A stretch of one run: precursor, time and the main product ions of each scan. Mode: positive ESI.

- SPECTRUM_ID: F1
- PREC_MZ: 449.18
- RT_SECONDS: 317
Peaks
peak 93.0700 / 39; peak 107.0855 / 37; peak 109.0649 / 50; peak 119.0856 / 37; peak 121.1013 / 39; peak 135.0806 / 39; peak 143.0857 / 36; peak 145.1017 / 47; peak 157.1016 / 34; peak 159.0807 / 38
peak 159.1173 / 34; peak 161.0962 / 39; peak 173.0965 / 42; peak 185.0968 / 37; peak 209.1330 / 41; peak 215.1071 / 39; peak 227.1069 / 39; peak 251.1433 / 43; peak 279.1386 / 42; peak 297.1479 / 47
peak 307.1329 / 38; peak 311.1636 / 41; peak 321.1481 / 42; peak 325.1430 / 39; peak 339.1596 / 55; peak 343.1533 / 39; peak 351.2881 / 55; peak 357.1713 / 37; peak 367.1542 / 75; peak 385.1661 / 88
peak 389.1608 / 38; peak 395.1490 / 46; peak 403.1768 / 46; peak 413.1558 / 64; peak 431.1746 / 100; peak 447.3469 / 46

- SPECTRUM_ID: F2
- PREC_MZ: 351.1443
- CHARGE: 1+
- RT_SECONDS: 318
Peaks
peak 119.0857 / 20; peak 145.1013 / 24; peak 157.1016 / 21; peak 159.0808 / 19; peak 159.1170 / 21; peak 171.1170 / 23; peak 173.0968 / 17; peak 175.1123 / 20; peak 177.0915 / 17; peak 185.0966 / 21
peak 185.1327 / 19; peak 189.0914 / 21; peak 199.1119 / 24; peak 203.1067 / 19; peak 213.1279 / 24; peak 217.1226 / 25; peak 227.1071 / 26; peak 227.1430 / 17; peak 231.1018 / 20; peak 231.1385 / 20
peak 241.1226 / 34; peak 243.1380 / 24; peak 245.1170 / 27; peak 259.1334 / 40; peak 269.1177 / 27; peak 269.1537 / 23; peak 273.1135 / 16; peak 287.1279 / 56; peak 287.1641 / 27; peak 291.1228 / 20
peak 305.1385 / 45; peak 315.1225 / 41; peak 315.1592 / 36; peak 333.1341 / 61; peak 333.1703 / 35; peak 351.1437 / 100

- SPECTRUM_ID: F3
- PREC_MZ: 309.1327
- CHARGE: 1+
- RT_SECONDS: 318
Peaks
peak 107.0858 / 16; peak 109.0648 / 16; peak 117.0912 / 16; peak 119.0857 / 20; peak 121.1016 / 17; peak 133.1012 / 21; peak 145.1013 / 20; peak 147.1171 / 21; peak 157.1014 / 27; peak 159.1173 / 30
peak 161.0964 / 24; peak 171.1170 / 28; peak 173.0965 / 15; peak 173.1330 / 24; peak 175.1123 / 32; peak 177.0910 / 18; peak 185.0964 / 16; peak 189.0918 / 17; peak 189.1277 / 22; peak 199.1121 / 37
peak 201.1277 / 21; peak 203.1069 / 43; peak 217.1229 / 51; peak 219.1383 / 25; peak 227.1071 / 25; peak 231.1018 / 20; peak 235.1322 / 16; peak 245.1176 / 68; peak 245.1539 / 25; peak 249.1116 / 25
peak 263.1281 / 45; peak 273.1125 / 33; peak 273.1483 / 24; peak 291.1233 / 54; peak 291.1595 / 35; peak 309.1328 / 100

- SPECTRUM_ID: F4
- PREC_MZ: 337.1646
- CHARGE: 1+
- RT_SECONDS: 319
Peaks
peak 107.0856 / 21; peak 119.0856 / 23; peak 145.1015 / 25; peak 157.1015 / 28; peak 159.1170 / 25; peak 164.0708 / 31; peak 171.1170 / 30; peak 173.0963 / 30; peak 175.1123 / 31; peak 182.0822 / 22
peak 185.1327 / 27; peak 187.1120 / 33; peak 189.0915 / 24; peak 199.1121 / 28; peak 203.1070 / 24; peak 213.1275 / 30; peak 215.1073 / 20; peak 217.1225 / 25; peak 227.1077 / 23; peak 227.1431 / 28
peak 231.1019 / 24; peak 231.1382 / 34; peak 245.1171 / 33; peak 245.1538 / 30; peak 255.1384 / 43; peak 259.1325 / 27; peak 263.1639 / 21; peak 273.1128 / 34; peak 273.1488 / 65; peak 283.1325 / 21
peak 291.1228 / 40; peak 291.1593 / 34; peak 301.1435 / 56; peak 319.1175 / 41; peak 319.1548 / 75; peak 337.1645 / 100

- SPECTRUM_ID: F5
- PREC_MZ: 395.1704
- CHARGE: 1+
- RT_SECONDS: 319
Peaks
peak 107.0858 / 28; peak 145.1012 / 24; peak 147.0807 / 23; peak 157.1013 / 27; peak 171.1172 / 27; peak 173.0959 / 25; peak 183.1170 / 25; peak 189.0914 / 23; peak 213.1282 / 28; peak 215.1068 / 28
peak 217.1225 / 23; peak 225.1279 / 29; peak 229.1227 / 30; peak 239.1443 / 26; peak 243.1386 / 35; peak 253.1230 / 25; peak 257.1173 / 26; peak 257.1536 / 29; peak 267.1382 / 34; peak 271.1328 / 38
peak 285.1130 / 23; peak 285.1487 / 64; peak 289.1439 / 30; peak 295.1324 / 36; peak 299.1282 / 23; peak 303.1588 / 29; peak 313.1431 / 66; peak 317.1391 / 26; peak 331.1177 / 25; peak 331.1543 / 82
peak 341.1390 / 35; peak 349.1652 / 34; peak 359.1498 / 78; peak 377.1215 / 31; peak 377.1606 / 77; peak 395.1704 / 100

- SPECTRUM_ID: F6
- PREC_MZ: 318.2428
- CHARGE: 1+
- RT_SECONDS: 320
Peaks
peak 81.0700 / 1; peak 95.0859 / 3; peak 105.0699 / 1; peak 107.0858 / 2; peak 109.1010 / 2; peak 119.0855 / 1; peak 121.1014 / 1; peak 133.1011 / 1; peak 135.1170 / 1; peak 145.1012 / 1
peak 149.0960 / 1; peak 157.1010 / 1; peak 159.1173 / 3; peak 161.1326 / 4; peak 173.1328 / 6; peak 175.1482 / 1; peak 177.0905 / 1; peak 185.1325 / 1; peak 187.1482 / 2; peak 201.1639 / 4
peak 219.1380 / 2; peak 221.1542 / 5; peak 229.1954 / 10; peak 241.1949 / 2; peak 243.2106 / 1; peak 261.1854 / 1; peak 271.2061 / 3; peak 272.1312 / 1; peak 289.2162 / 15; peak 300.0913 / 1
peak 300.1259 / 2; peak 300.1590 / 2; peak 300.1965 / 1; peak 300.2301 / 2; peak 301.2160 / 2; peak 318.2426 / 100

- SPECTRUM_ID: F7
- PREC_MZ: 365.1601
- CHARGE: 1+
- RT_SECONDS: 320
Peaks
peak 119.0859 / 22; peak 145.1012 / 22; peak 157.1017 / 28; peak 159.1172 / 25; peak 171.1169 / 27; peak 173.0966 / 24; peak 183.1172 / 21; peak 185.0965 / 22; peak 185.1325 / 23; peak 199.1123 / 29
peak 203.1076 / 21; peak 213.1279 / 36; peak 215.1073 / 20; peak 217.1228 / 21; peak 227.1070 / 23; peak 227.1427 / 29; peak 229.1224 / 26; peak 231.1384 / 27; peak 241.1230 / 36; peak 245.1173 / 23
peak 255.1379 / 41; peak 257.1543 / 21; peak 259.1331 / 37; peak 273.1487 / 46; peak 283.1328 / 50; peak 287.1281 / 23; peak 301.1075 / 20; peak 301.1432 / 91; peak 305.1385 / 25; peak 319.1547 / 55
peak 329.1386 / 65; peak 329.1756 / 29; peak 347.1126 / 21; peak 347.1502 / 73; peak 347.1885 / 21; peak 365.1600 / 100

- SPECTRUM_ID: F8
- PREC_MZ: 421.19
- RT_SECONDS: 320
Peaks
peak 107.0857 / 11; peak 109.0650 / 11; peak 157.1014 / 12; peak 159.0807 / 12; peak 171.1172 / 11; peak 175.0757 / 12; peak 199.1122 / 12; peak 201.0913 / 11; peak 209.1327 / 11; peak 225.1288 / 12
peak 227.1073 / 12; peak 241.1226 / 15; peak 255.1019 / 11; peak 255.1384 / 14; peak 265.1222 / 11; peak 267.1385 / 11; peak 269.1180 / 12; peak 283.1326 / 14; peak 297.1485 / 16; peak 311.1281 / 15
peak 311.1640 / 19; peak 313.1426 / 11; peak 315.1594 / 11; peak 329.1400 / 13; peak 329.1746 / 11; peak 339.1229 / 16; peak 339.1601 / 28; peak 357.1321 / 21; peak 357.1711 / 25; peak 367.1559 / 12
peak 375.1396 / 20; peak 375.1836 / 13; peak 385.1671 / 26; peak 403.1302 / 32; peak 403.1846 / 29; peak 421.1908 / 100

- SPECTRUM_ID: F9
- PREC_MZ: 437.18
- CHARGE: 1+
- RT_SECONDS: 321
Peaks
peak 83.0494 / 35; peak 95.0857 / 33; peak 107.0855 / 33; peak 109.0646 / 38; peak 119.0851 / 41; peak 123.0805 / 36; peak 133.1011 / 38; peak 135.0808 / 37; peak 147.0810 / 31; peak 157.1015 / 33
peak 171.1168 / 38; peak 173.0963 / 32; peak 211.1127 / 35; peak 225.1278 / 32; peak 227.1073 / 35; peak 229.1218 / 36; peak 267.1382 / 56; peak 271.1331 / 37; peak 281.1536 / 47; peak 283.1325 / 32
peak 285.1487 / 32; peak 299.1283 / 38; peak 309.1473 / 42; peak 311.1640 / 44; peak 313.1429 / 50; peak 327.1588 / 68; peak 337.1435 / 32; peak 341.1392 / 32; peak 345.1711 / 34; peak 355.1549 / 99
peak 359.1514 / 32; peak 373.1219 / 35; peak 373.1669 / 81; peak 391.1772 / 51; peak 401.1597 / 90; peak 419.1727 / 100

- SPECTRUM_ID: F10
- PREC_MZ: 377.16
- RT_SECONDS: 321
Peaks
peak 107.0857 / 11; peak 135.0810 / 9; peak 157.1017 / 9; peak 161.0964 / 8; peak 169.1015 / 8; peak 171.1175 / 10; peak 173.0962 / 8; peak 183.1168 / 8; peak 187.1125 / 10; peak 189.0909 / 9
peak 197.1333 / 11; peak 209.1329 / 9; peak 211.1121 / 10; peak 215.1070 / 9; peak 225.1283 / 15; peak 229.1216 / 11; peak 239.1080 / 9; peak 243.1388 / 10; peak 253.1225 / 12; peak 267.1381 / 15
peak 269.1537 / 9; peak 271.1331 / 14; peak 285.1131 / 8; peak 285.1487 / 20; peak 295.1330 / 17; peak 295.1696 / 10; peak 299.1281 / 9; peak 313.1434 / 35; peak 313.1799 / 10; peak 331.1170 / 9
peak 331.1547 / 30; peak 341.1399 / 23; peak 341.1761 / 9; peak 359.1503 / 40; peak 359.1882 / 14; peak 377.1597 / 100

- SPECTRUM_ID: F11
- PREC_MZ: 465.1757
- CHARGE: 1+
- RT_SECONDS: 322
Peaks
peak 83.0494 / 18; peak 95.0493 / 23; peak 107.0857 / 23; peak 109.0651 / 24; peak 119.0858 / 20; peak 121.0649 / 18; peak 123.0807 / 18; peak 133.1013 / 20; peak 147.0808 / 19; peak 149.0964 / 18
peak 157.1014 / 18; peak 159.0810 / 22; peak 161.0964 / 18; peak 165.0910 / 17; peak 175.0759 / 18; peak 177.0910 / 21; peak 184.0739 / 20; peak 187.1121 / 20; peak 189.0914 / 17; peak 191.1070 / 17
peak 227.1071 / 22; peak 267.1380 / 17; peak 313.1433 / 25; peak 327.1599 / 18; peak 337.1436 / 19; peak 341.1391 / 20; peak 355.1545 / 22; peak 383.1425 / 27; peak 383.1904 / 29; peak 401.1572 / 42
peak 411.1817 / 20; peak 419.1725 / 20; peak 429.1917 / 23; peak 447.1601 / 39; peak 447.3461 / 27; peak 465.1715 / 100

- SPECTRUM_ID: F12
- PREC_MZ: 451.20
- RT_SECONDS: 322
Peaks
peak 93.0701 / 52; peak 107.0855 / 55; peak 109.0647 / 59; peak 119.0857 / 53; peak 133.1013 / 43; peak 135.0806 / 45; peak 149.0963 / 44; peak 157.1015 / 48; peak 171.1169 / 47; peak 173.0965 / 47
peak 175.1124 / 47; peak 187.1120 / 48; peak 201.0914 / 46; peak 241.1224 / 43; peak 253.1230 / 43; peak 281.1169 / 49; peak 309.1482 / 58; peak 323.1266 / 49; peak 323.1639 / 64; peak 327.1228 / 44
peak 327.1597 / 57; peak 341.1386 / 58; peak 341.1753 / 78; peak 351.1604 / 46; peak 359.1489 / 45; peak 369.1328 / 73; peak 369.1710 / 82; peak 387.1374 / 90; peak 387.1870 / 84; peak 397.1669 / 66
peak 405.1551 / 52; peak 415.1802 / 78; peak 433.1479 / 98; peak 433.1988 / 75; peak 447.3473 / 57; peak 451.2025 / 100

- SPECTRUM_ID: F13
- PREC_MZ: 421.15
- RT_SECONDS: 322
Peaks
peak 107.0856 / 12; peak 123.0803 / 13; peak 135.0807 / 12; peak 145.1017 / 13; peak 157.1012 / 13; peak 173.0962 / 14; peak 183.1169 / 13; peak 189.0912 / 12; peak 197.1326 / 13; peak 209.1329 / 12
peak 215.1062 / 12; peak 241.1232 / 14; peak 255.1375 / 15; peak 269.1194 / 15; peak 269.1529 / 16; peak 283.1331 / 15; peak 293.1534 / 13; peak 297.1486 / 14; peak 301.1437 / 12; peak 311.1270 / 17
peak 311.1638 / 23; peak 315.1592 / 14; peak 321.1482 / 12; peak 329.1442 / 13; peak 329.1758 / 13; peak 339.1601 / 30; peak 343.1554 / 17; peak 357.1336 / 18; peak 357.1706 / 35; peak 367.1548 / 15
peak 375.1384 / 15; peak 375.1850 / 20; peak 385.1668 / 29; peak 403.1368 / 18; peak 403.1802 / 40; peak 421.1468 / 100

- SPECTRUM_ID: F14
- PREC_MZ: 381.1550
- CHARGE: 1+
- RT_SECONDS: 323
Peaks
peak 145.1012 / 25; peak 157.1012 / 27; peak 159.1170 / 26; peak 171.1174 / 29; peak 173.0967 / 31; peak 187.1121 / 29; peak 189.0912 / 26; peak 197.1331 / 23; peak 201.0914 / 25; peak 201.1273 / 25
peak 213.1277 / 34; peak 215.1070 / 32; peak 217.1230 / 31; peak 227.1430 / 25; peak 229.1228 / 48; peak 243.1382 / 35; peak 253.1229 / 31; peak 255.1382 / 23; peak 257.1172 / 38; peak 271.1331 / 54
peak 275.1277 / 28; peak 289.1437 / 45; peak 299.1276 / 56; peak 299.1638 / 35; peak 303.1229 / 27; peak 317.1384 / 86; peak 317.1749 / 34; peak 321.1342 / 24; peak 327.1225 / 30; peak 327.1598 / 24
peak 335.1493 / 45; peak 345.1333 / 64; peak 345.1707 / 48; peak 363.1447 / 82; peak 363.1833 / 26; peak 381.1530 / 100

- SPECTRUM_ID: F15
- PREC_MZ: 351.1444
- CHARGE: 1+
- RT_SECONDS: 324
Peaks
peak 145.1014 / 21; peak 157.1015 / 25; peak 159.1173 / 27; peak 161.0963 / 19; peak 171.1170 / 27; peak 173.0962 / 19; peak 185.0966 / 18; peak 185.1327 / 21; peak 187.1122 / 19; peak 199.1117 / 21
peak 201.1272 / 18; peak 203.1067 / 19; peak 213.1275 / 25; peak 217.1230 / 28; peak 227.1074 / 27; peak 227.1431 / 18; peak 229.1229 / 18; peak 231.1016 / 17; peak 231.1378 / 24; peak 241.1226 / 31
peak 243.1381 / 22; peak 245.1170 / 30; peak 259.1330 / 37; peak 269.1178 / 30; peak 269.1524 / 21; peak 273.1152 / 19; peak 273.1455 / 19; peak 287.1278 / 60; peak 287.1642 / 33; peak 305.1383 / 53
peak 305.1745 / 21; peak 315.1223 / 32; peak 315.1592 / 40; peak 333.1333 / 57; peak 333.1706 / 42; peak 351.1439 / 100

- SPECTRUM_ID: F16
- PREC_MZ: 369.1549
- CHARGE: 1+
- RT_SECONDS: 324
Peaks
peak 107.0857 / 41; peak 109.0651 / 32; peak 119.0857 / 38; peak 133.1017 / 31; peak 145.1012 / 32; peak 157.1017 / 33; peak 171.1171 / 39; peak 173.1331 / 31; peak 177.0910 / 30; peak 185.0962 / 33
peak 187.1122 / 31; peak 189.0910 / 35; peak 189.1273 / 30; peak 191.1071 / 36; peak 199.1131 / 35; peak 203.1075 / 36; peak 213.1281 / 32; peak 217.1230 / 47; peak 231.1024 / 35; peak 231.1384 / 42
peak 241.1227 / 50; peak 243.1383 / 33; peak 245.1167 / 40; peak 259.1332 / 71; peak 263.1272 / 29; peak 277.1432 / 43; peak 287.1279 / 86; peak 287.1636 / 45; peak 291.1231 / 38; peak 305.1385 / 100
peak 305.1739 / 33; peak 315.1222 / 45; peak 323.1495 / 50; peak 333.1329 / 85; peak 333.1708 / 34; peak 351.1449 / 92

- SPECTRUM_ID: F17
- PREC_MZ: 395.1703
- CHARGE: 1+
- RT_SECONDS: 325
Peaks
peak 107.0858 / 26; peak 145.1015 / 26; peak 157.1017 / 33; peak 161.0966 / 26; peak 163.0755 / 26; peak 171.1168 / 30; peak 173.0967 / 24; peak 183.1170 / 28; peak 187.1125 / 25; peak 189.0916 / 24
peak 197.0966 / 24; peak 199.1115 / 28; peak 211.1124 / 27; peak 213.1283 / 25; peak 215.1076 / 24; peak 225.1285 / 30; peak 229.1230 / 34; peak 243.1385 / 43; peak 253.1225 / 26; peak 257.1183 / 28
peak 257.1534 / 26; peak 267.1382 / 29; peak 269.1541 / 25; peak 271.1327 / 43; peak 285.1486 / 62; peak 289.1439 / 27; peak 303.1589 / 37; peak 313.1432 / 77; peak 317.1389 / 32; peak 331.1177 / 34
peak 331.1542 / 92; peak 341.1383 / 32; peak 349.1657 / 46; peak 359.1494 / 78; peak 377.1599 / 91; peak 395.1695 / 100

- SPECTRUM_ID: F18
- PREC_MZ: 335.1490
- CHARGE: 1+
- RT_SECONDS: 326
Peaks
peak 107.0856 / 16; peak 119.0855 / 17; peak 133.1013 / 15; peak 135.0808 / 13; peak 143.0860 / 15; peak 145.1013 / 20; peak 157.1013 / 25; peak 159.0807 / 16; peak 159.1173 / 16; peak 161.0961 / 16
peak 171.1173 / 19; peak 173.0965 / 19; peak 183.1173 / 19; peak 185.1325 / 17; peak 187.1125 / 18; peak 197.1329 / 19; peak 199.1492 / 13; peak 201.0907 / 14; peak 201.1283 / 24; peak 211.1121 / 17
peak 215.1072 / 14; peak 225.1280 / 21; peak 227.1427 / 15; peak 229.1225 / 34; peak 243.1380 / 42; peak 253.1226 / 18; peak 257.1168 / 17; peak 271.1328 / 56; peak 271.1686 / 16; peak 273.1484 / 14
peak 289.1436 / 50; peak 299.1277 / 27; peak 299.1638 / 20; peak 317.1388 / 53; peak 317.1761 / 23; peak 335.1487 / 100

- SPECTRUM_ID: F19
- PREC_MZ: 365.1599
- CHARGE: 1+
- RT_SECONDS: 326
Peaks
peak 107.0854 / 18; peak 119.0856 / 20; peak 135.0806 / 19; peak 145.1014 / 21; peak 157.1010 / 25; peak 161.0964 / 20; peak 171.1169 / 33; peak 173.0962 / 21; peak 185.1325 / 18; peak 187.1117 / 19
peak 199.1114 / 24; peak 213.1280 / 30; peak 217.1225 / 20; peak 227.1074 / 19; peak 227.1427 / 25; peak 229.1228 / 19; peak 231.1379 / 20; peak 241.1223 / 35; peak 245.1169 / 20; peak 255.1379 / 48
peak 257.1536 / 19; peak 259.1333 / 27; peak 273.1483 / 39; peak 283.1326 / 47; peak 283.1684 / 19; peak 287.1275 / 21; peak 301.1431 / 74; peak 301.1791 / 21; peak 305.1386 / 24; peak 311.1274 / 18
peak 319.1546 / 50; peak 329.1379 / 42; peak 329.1751 / 27; peak 347.1498 / 73; peak 347.1880 / 21; peak 365.1593 / 100

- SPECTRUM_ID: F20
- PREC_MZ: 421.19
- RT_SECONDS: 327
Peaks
peak 109.0649 / 16; peak 119.0860 / 16; peak 135.0804 / 16; peak 145.1011 / 17; peak 171.1170 / 19; peak 173.0954 / 19; peak 183.1164 / 18; peak 189.0915 / 16; peak 216.1745 / 16; peak 217.1781 / 23
peak 227.1068 / 16; peak 241.1230 / 17; peak 251.1432 / 16; peak 253.1212 / 17; peak 255.1381 / 16; peak 265.1237 / 17; peak 269.1535 / 21; peak 293.1535 / 17; peak 297.1482 / 21; peak 311.1273 / 20
peak 311.1639 / 33; peak 315.1588 / 19; peak 329.1416 / 17; peak 329.1712 / 16; peak 339.1598 / 37; peak 343.1541 / 18; peak 357.1329 / 25; peak 357.1705 / 43; peak 367.1544 / 19; peak 375.1367 / 16
peak 375.1851 / 22; peak 385.1185 / 17; peak 385.1675 / 34; peak 403.1274 / 25; peak 403.1797 / 36; peak 421.1889 / 100

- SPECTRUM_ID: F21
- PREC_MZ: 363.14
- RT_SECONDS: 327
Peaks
peak 157.1013 / 12; peak 171.1167 / 14; peak 173.0963 / 13; peak 183.1168 / 16; peak 187.1121 / 11; peak 197.1333 / 14; peak 211.1124 / 11; peak 213.1269 / 10; peak 215.1064 / 12; peak 225.1276 / 16
peak 227.1424 / 11; peak 229.1218 / 15; peak 239.1069 / 13; peak 239.1432 / 13; peak 243.1378 / 17; peak 253.1220 / 20; peak 253.1595 / 11; peak 255.1377 / 12; peak 257.1175 / 16; peak 257.1542 / 13
peak 271.1332 / 22; peak 271.1681 / 13; peak 281.1176 / 11; peak 281.1533 / 18; peak 285.1479 / 13; peak 289.1436 / 12; peak 299.1277 / 29; peak 299.1638 / 29; peak 303.1234 / 11; peak 317.1385 / 29
peak 317.1753 / 18; peak 327.1227 / 15; peak 327.1595 / 28; peak 345.1338 / 36; peak 345.1712 / 32; peak 363.1427 / 100

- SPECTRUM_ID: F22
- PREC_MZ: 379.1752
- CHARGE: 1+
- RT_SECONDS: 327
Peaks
peak 119.0857 / 20; peak 157.1014 / 28; peak 159.0805 / 19; peak 171.1168 / 28; peak 173.0971 / 24; peak 187.1116 / 21; peak 189.0913 / 20; peak 211.1123 / 23; peak 213.1276 / 28; peak 217.1222 / 20
peak 227.1072 / 20; peak 227.1428 / 23; peak 229.1222 / 23; peak 241.1226 / 31; peak 255.1379 / 33; peak 269.1190 / 28; peak 269.1527 / 36; peak 271.1344 / 19; peak 271.1678 / 21; peak 273.1481 / 23
peak 287.1276 / 34; peak 287.1641 / 31; peak 297.1123 / 20; peak 297.1481 / 46; peak 301.1433 / 22; peak 315.1226 / 43; peak 315.1588 / 82; peak 319.1544 / 20; peak 325.1438 / 22; peak 333.1330 / 38
peak 333.1704 / 42; peak 343.1179 / 26; peak 343.1552 / 52; peak 361.1276 / 48; peak 361.1655 / 67; peak 379.1758 / 100

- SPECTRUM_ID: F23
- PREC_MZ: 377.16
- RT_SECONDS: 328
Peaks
peak 115.0390 / 13; peak 145.1014 / 12; peak 157.1016 / 14; peak 169.1006 / 11; peak 171.1163 / 17; peak 173.0959 / 14; peak 183.1169 / 15; peak 185.0970 / 11; peak 197.0966 / 12; peak 197.1326 / 14
peak 199.1122 / 12; peak 211.1123 / 11; peak 215.1069 / 12; peak 225.1281 / 20; peak 229.1218 / 12; peak 239.1431 / 13; peak 241.1227 / 12; peak 243.1378 / 13; peak 253.1220 / 12; peak 257.1174 / 13
peak 257.1531 / 13; peak 267.1382 / 22; peak 269.1539 / 11; peak 271.1330 / 17; peak 285.1481 / 24; peak 295.1323 / 17; peak 299.1273 / 13; peak 313.1432 / 39; peak 313.1795 / 11; peak 317.1395 / 11
peak 331.1545 / 34; peak 341.1393 / 24; peak 341.1758 / 12; peak 359.1493 / 50; peak 359.1883 / 14; peak 377.1589 / 100

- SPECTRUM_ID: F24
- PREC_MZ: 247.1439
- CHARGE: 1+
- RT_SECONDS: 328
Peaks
peak 91.0542 / 2; peak 105.0700 / 5; peak 107.0854 / 3; peak 119.0857 / 3; peak 131.0856 / 6; peak 133.1014 / 3; peak 135.1172 / 2; peak 145.1012 / 5; peak 157.1011 / 6; peak 159.0808 / 3
peak 159.1169 / 17; peak 160.0756 / 4; peak 161.0838 / 6; peak 161.0964 / 3; peak 169.1016 / 2; peak 173.0835 / 3; peak 173.0963 / 4; peak 173.1325 / 4; peak 174.0916 / 10; peak 174.1278 / 6
peak 176.1071 / 68; peak 184.1122 / 2; peak 185.0966 / 2; peak 185.1324 / 5; peak 187.1123 / 13; peak 187.1479 / 7; peak 188.1070 / 6; peak 201.0918 / 3; peak 201.1264 / 5; peak 202.1227 / 100
peak 204.1383 / 6; peak 212.1078 / 3; peak 229.1242 / 4; peak 229.1324 / 3; peak 230.1178 / 48; peak 247.1454 / 63

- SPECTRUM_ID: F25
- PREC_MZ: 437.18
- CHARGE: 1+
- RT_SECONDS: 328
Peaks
peak 97.0648 / 20; peak 107.0855 / 27; peak 109.0648 / 20; peak 119.0856 / 20; peak 159.0805 / 21; peak 161.0961 / 21; peak 171.1169 / 20; peak 173.0963 / 27; peak 183.1167 / 22; peak 187.1117 / 21
peak 189.0912 / 22; peak 199.1117 / 21; peak 215.1068 / 21; peak 225.1277 / 22; peak 241.1220 / 20; peak 253.1223 / 23; peak 271.1319 / 21; peak 281.1536 / 30; peak 285.1475 / 20; peak 295.1318 / 24
peak 299.1267 / 20; peak 299.1638 / 21; peak 309.1476 / 23; peak 311.1636 / 26; peak 313.1427 / 29; peak 327.1590 / 38; peak 331.1535 / 23; peak 337.1425 / 23; peak 341.1388 / 24; peak 355.1542 / 60
peak 373.1653 / 57; peak 383.1475 / 37; peak 391.1789 / 33; peak 401.1575 / 51; peak 419.1746 / 55; peak 437.1857 / 100

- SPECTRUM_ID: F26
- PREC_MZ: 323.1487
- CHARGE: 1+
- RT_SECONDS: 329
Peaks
peak 83.0493 / 18; peak 107.0857 / 24; peak 109.0651 / 18; peak 119.0854 / 21; peak 133.1013 / 21; peak 145.1014 / 21; peak 147.0809 / 18; peak 157.1014 / 22; peak 159.1172 / 26; peak 161.0961 / 20
peak 171.1171 / 31; peak 173.0959 / 22; peak 173.1326 / 22; peak 175.0755 / 19; peak 175.1118 / 23; peak 185.1330 / 19; peak 187.1118 / 25; peak 189.0907 / 19; peak 189.1277 / 21; peak 199.1117 / 24
peak 203.1068 / 28; peak 213.1276 / 29; peak 215.1434 / 18; peak 217.1228 / 43; peak 231.1018 / 18; peak 231.1382 / 52; peak 241.1230 / 30; peak 259.1328 / 67; peak 259.1684 / 19; peak 263.1275 / 20
peak 277.1435 / 54; peak 287.1277 / 43; peak 287.1638 / 27; peak 305.1382 / 65; peak 305.1745 / 30; peak 323.1488 / 100

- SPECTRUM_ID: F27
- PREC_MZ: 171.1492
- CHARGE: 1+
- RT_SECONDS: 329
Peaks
peak 83.0856 / 11; peak 89.0710 / 73; peak 171.1492 / 100

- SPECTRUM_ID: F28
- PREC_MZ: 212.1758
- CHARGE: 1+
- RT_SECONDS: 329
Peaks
peak 109.1013 / 1; peak 110.0964 / 1; peak 152.1435 / 41; peak 170.1541 / 100; peak 212.1760 / 78

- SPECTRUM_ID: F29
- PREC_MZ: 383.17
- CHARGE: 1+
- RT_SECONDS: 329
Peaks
peak 107.0855 / 28; peak 109.0648 / 35; peak 119.0854 / 32; peak 133.1015 / 33; peak 157.1014 / 41; peak 161.0960 / 29; peak 171.1169 / 39; peak 173.0964 / 33; peak 175.1116 / 29; peak 185.1322 / 31
peak 187.1116 / 36; peak 189.0906 / 36; peak 203.1067 / 37; peak 217.1231 / 37; peak 227.1063 / 34; peak 229.1222 / 29; peak 231.1025 / 31; peak 231.1380 / 52; peak 241.1230 / 39; peak 245.1169 / 36
peak 255.1384 / 58; peak 259.1323 / 40; peak 273.1484 / 69; peak 277.1434 / 29; peak 283.1330 / 38; peak 287.1274 / 33; peak 291.1590 / 29; peak 301.1428 / 100; peak 305.1380 / 38; peak 319.1171 / 47
peak 319.1544 / 91; peak 323.1494 / 31; peak 329.1385 / 47; peak 347.1494 / 87; peak 365.1177 / 34; peak 365.1601 / 68

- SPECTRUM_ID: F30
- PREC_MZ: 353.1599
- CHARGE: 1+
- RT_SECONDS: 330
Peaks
peak 107.0856 / 25; peak 109.0650 / 28; peak 119.0856 / 24; peak 145.1012 / 29; peak 157.1013 / 28; peak 159.0806 / 24; peak 159.1171 / 35; peak 161.0961 / 27; peak 163.1121 / 25; peak 171.1171 / 33
peak 173.0963 / 27; peak 175.1123 / 32; peak 185.1325 / 26; peak 187.1119 / 37; peak 201.1273 / 32; peak 215.1074 / 30; peak 215.1440 / 25; peak 217.1223 / 28; peak 225.1281 / 25; peak 229.1224 / 58
peak 233.1172 / 25; peak 243.1383 / 59; peak 247.1329 / 37; peak 257.1171 / 25; peak 261.1123 / 25; peak 261.1481 / 42; peak 271.1328 / 73; peak 275.1281 / 38; peak 289.1433 / 95; peak 293.1389 / 30
peak 299.1272 / 31; peak 307.1537 / 56; peak 317.1386 / 82; peak 317.1746 / 28; peak 335.1489 / 100; peak 353.1588 / 97

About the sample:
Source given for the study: environmental samples
Instrument: Q Exactive
Run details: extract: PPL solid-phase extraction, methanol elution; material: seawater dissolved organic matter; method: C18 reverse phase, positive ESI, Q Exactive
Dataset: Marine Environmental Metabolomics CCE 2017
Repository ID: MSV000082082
